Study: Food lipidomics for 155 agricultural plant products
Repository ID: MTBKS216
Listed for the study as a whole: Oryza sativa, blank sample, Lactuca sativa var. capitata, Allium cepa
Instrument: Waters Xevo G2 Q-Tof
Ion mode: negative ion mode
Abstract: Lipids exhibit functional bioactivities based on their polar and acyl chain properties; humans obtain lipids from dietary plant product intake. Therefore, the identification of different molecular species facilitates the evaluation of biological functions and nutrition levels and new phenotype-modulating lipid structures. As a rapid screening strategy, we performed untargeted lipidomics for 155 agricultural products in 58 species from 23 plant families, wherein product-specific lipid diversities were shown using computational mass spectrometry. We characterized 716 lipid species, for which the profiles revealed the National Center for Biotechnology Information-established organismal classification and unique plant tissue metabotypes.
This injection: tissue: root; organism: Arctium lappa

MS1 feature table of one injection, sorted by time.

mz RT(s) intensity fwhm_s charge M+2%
691.4277 397 3.3e2 2 - -
134.0331 397 2.3e2 2 - -
139.0065 397 1.7e2 3 - -
322.7152 397 2.6e2 3 - -
928.6980 397 2.1e2 2 1 -
144.8832 397 1.5e2 2 - -
887.6881 397 3.1e2 1 - -
1444.9316 397 3.0e2 2 1 -
791.4309 397 2.3e2 4 - -
770.4308 397 1.8e2 2 - -
137.0101 398 3.6e2 6 - -
1442.9091 398 2.5e2 2 - -
871.6408 398 3.7e2 3 - -
182.8311 398 2.0e2 2 - -
148.0491 398 2.3e2 2 - -
670.4451 399 1.9e2 2 - -
106.0413 399 1.7e2 2 - -
136.0501 399 1.6e2 3 - -
150.0642 399 1.5e2 2 - -
120.0557 399 1.8e2 2 - -
868.5985 399 3.1e2 4 - -
216.9090 399 1.8e2 1 - -
888.6780 399 1.5e2 2 - -
195.8118 399 2.5e2 2 - -
884.6538 400 2.0e2 3 - -
485.2871 400 2.4e2 3 - -
1443.9338 400 4.8e2 5 - -
826.5681 400 1.7e2 2 - -
670.4509 401 2.4e2 2 - -
767.4177 401 2.2e2 1 - -
199.8026 401 1.9e2 1 - -
100.9313 401 1.6e2 2 - -
791.4170 401 2.9e2 2 - -
756.4489 401 2.6e2 1 - -
324.7142 401 2.0e2 3 - -
134.0373 401 2.3e2 5 - -
182.8394 401 2.2e2 3 - -
158.9794 401 2.2e2 2 - -
673.4759 401 3.5e2 5 - -
816.4055 401 2.8e2 2 - -
